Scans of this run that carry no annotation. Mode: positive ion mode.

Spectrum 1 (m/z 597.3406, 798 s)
> 50 %: 597.347 | 15–50 %: 595.347 | ≤ 4 %: 471.264	537.351	419.190	594.346	538.354	291.224	226.957	250.886	133.080	310.307	595.618	216.053	577.362	516.769	391.852	589.939	595.296	295.155	538.278	593.594	594.560

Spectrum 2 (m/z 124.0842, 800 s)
> 50 %: 124.084 | 4–15 %: 83.057	82.034	84.040

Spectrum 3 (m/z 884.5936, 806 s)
> 50 %: 713.435	884.590	714.449 | 15–50 %: 277.219	233.188	133.081	757.475	463.251 | 4–15 %: 89.055	801.471	234.195	581.393	259.226	189.132	211.128	376.194	146.017	257.146	87.038	406.277	802.498	121.061	150.076	155.063	215.087	171.054	199.096	217.940

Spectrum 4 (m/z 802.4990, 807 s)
> 50 %: 802.499 | 4–15 %: 798.538	799.531 | ≤ 4 %: 669.415	463.250	177.113	148.082	479.253	551.296	271.140	435.228	729.405	259.118	800.812	800.489	171.056	276.250	538.345	228.204	524.275	669.840	243.116	799.414	387.409	199.090	216.097	132.070	350.167

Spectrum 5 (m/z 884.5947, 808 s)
> 50 %: 884.599	713.444 | 15–50 %: 714.449	277.220	89.054	233.189	867.568 | 4–15 %: 133.081	757.459	199.095	715.452	428.223	567.302	202.975	868.565	117.066	134.087	259.113	625.388	87.039	868.512	193.111	147.073	149.092	259.202	552.312	217.162	244.121

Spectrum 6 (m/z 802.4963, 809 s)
> 50 %: 802.502 | 4–15 %: 669.415	798.547	551.306	729.378	243.118 | ≤ 4 %: 670.428	799.516	271.157	375.201	331.171	301.158	347.172	799.559	279.159	435.202	183.090	272.133	743.416	233.192	516.279	599.667	471.284	199.092	287.146	363.874	218.075	479.241

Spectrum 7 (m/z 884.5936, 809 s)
> 50 %: 884.593	714.452 | 15–50 %: 713.445	89.053	277.211 | 4–15 %: 133.083	715.447	801.497	121.064	867.555	713.378	716.468	715.495	233.181	177.133	391.197	236.992	463.249	880.286	371.128	439.203	179.096	337.167	119.081	87.040	232.088	279.218	712.285

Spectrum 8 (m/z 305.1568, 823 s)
> 50 %: 305.158 | 4–15 %: 303.135	80.943	170.026	212.245

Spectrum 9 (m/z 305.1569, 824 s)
> 50 %: 305.158 | 4–15 %: 218.075	212.233	303.141

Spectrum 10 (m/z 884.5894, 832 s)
> 50 %: 884.592 | 15–50 %: 233.189	277.217	713.438	133.085	714.455	121.060 | 4–15 %: 177.116	867.610	87.040	89.059	149.088	243.118	757.473	380.936	279.234	298.093	758.508	175.093	231.169	725.371	473.259	479.254	801.515	88.045	218.920	757.568	480.295

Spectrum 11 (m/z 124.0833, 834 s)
> 50 %: 124.085 | 15–50 %: 123.960	123.085 | 4–15 %: 123.050

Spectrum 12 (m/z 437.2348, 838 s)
> 50 %: 437.233 | 15–50 %: 435.264 | 4–15 %: 434.749	435.218	299.118	233.180	133.079	152.011	260.097	185.094	393.854

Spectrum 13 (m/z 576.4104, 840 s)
> 50 %: 576.411 | 15–50 %: 559.384 | 4–15 %: 560.388	277.215	133.083	233.189	89.055 | ≤ 4 %: 447.259	177.109	165.088	121.061	278.216	561.390	321.244	234.193	221.135	209.114	149.093	147.076	265.166	134.086	87.040	131.067	365.265	448.260

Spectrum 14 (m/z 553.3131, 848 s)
> 50 %: 553.319 | 15–50 %: 551.322	550.627 | 4–15 %: 493.317	550.349	456.259	307.162	522.843	90.973	551.631	375.219	522.327	550.797	461.210	496.319	380.955	405.283	516.305 | ≤ 4 %: 289.147	481.936	494.319	263.944	439.197	506.956	251.080	319.143	342.775	420.711

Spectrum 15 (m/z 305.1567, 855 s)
> 50 %: 305.155 | 4–15 %: 303.141	129.976	229.077	303.091	240.906 | ≤ 4 %: 302.173

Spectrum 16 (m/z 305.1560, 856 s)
> 50 %: 305.157 | 15–50 %: 303.147 | 4–15 %: 212.236	91.049

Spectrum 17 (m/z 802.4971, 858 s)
> 50 %: 802.500 | 4–15 %: 798.549	375.199	799.553	669.406 | ≤ 4 %: 391.190	551.308	670.415	463.254	216.094	171.058	311.294	743.427	730.401	799.498	175.131	435.218	186.120	287.150	331.171	528.185	420.901	507.281	729.404	479.251	800.030	200.103	183.095

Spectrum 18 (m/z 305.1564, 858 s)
> 50 %: 305.158 | 4–15 %: 303.145	212.225	303.104	303.080

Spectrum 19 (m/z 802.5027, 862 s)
> 50 %: 802.502 | 15–50 %: 311.292	798.645 | 4–15 %: 799.654	435.218	312.294	243.120	375.203	669.416 | ≤ 4 %: 259.118	551.300	798.546	800.651	199.092	226.950	147.080	277.218	360.205	479.247	331.179	133.084	376.208	287.142	756.515	213.098	366.294	171.058	156.076

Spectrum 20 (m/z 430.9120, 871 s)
> 50 %: 226.951 | 15–50 %: 158.962	415.256	428.224	300.156 | 4–15 %: 294.945	103.029	90.972	361.243	368.205	362.924	90.060	429.239	177.113	429.159	415.225	428.326	133.081	150.059	113.141	144.091	327.203	89.054	297.252	321.116	184.877	383.264	209.120

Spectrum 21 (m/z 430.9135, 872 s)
> 50 %: 226.950 | 15–50 %: 90.973	158.962	415.257 | 4–15 %: 146.091	294.933	428.738	429.334	119.084	271.154	228.959	210.113	117.062	144.078	227.973	317.187	428.240	321.132	331.175	165.012	183.101	294.884	90.958	133.084	227.949	299.049	416.256	429.186

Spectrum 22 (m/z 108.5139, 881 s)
> 50 %: 96.005 | 15–50 %: 87.000	85.002	107.012	98.993

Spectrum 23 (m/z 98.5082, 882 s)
> 50 %: 96.006	87.000 | 15–50 %: 90.983	95.005	87.018

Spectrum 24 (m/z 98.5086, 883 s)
> 50 %: 87.000	96.005 | 15–50 %: 88.000 | 4–15 %: 97.002	87.099	90.005	87.120	86.002

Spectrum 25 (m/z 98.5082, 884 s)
> 50 %: 87.001 | 15–50 %: 89.060	90.940 | 4–15 %: 83.994

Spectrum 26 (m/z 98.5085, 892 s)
> 50 %: 87.000	96.006 | 15–50 %: 90.944 | 4–15 %: 86.003	82.992	95.010

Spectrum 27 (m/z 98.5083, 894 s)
> 50 %: 96.004	87.000 | 4–15 %: 82.991	95.008	90.944	88.019	87.999	90.004	81.932	89.935 | ≤ 4 %: 86.000

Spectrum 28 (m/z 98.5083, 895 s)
> 50 %: 86.999	96.006 | 4–15 %: 95.008	77.992	87.097	88.005	89.940 | ≤ 4 %: 87.021	97.002

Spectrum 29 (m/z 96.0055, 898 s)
> 50 %: 87.000 | 15–50 %: 96.006	90.944	82.993	77.996	86.003 | 4–15 %: 87.999	82.016	88.954	81.932	82.974

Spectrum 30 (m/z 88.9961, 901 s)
> 50 %: 87.001 | 4–15 %: 76.996	85.999

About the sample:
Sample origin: Citrus sinensis
Mass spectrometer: maXis 4G
Material: leaf
Extract: ethanol (100%)
Study: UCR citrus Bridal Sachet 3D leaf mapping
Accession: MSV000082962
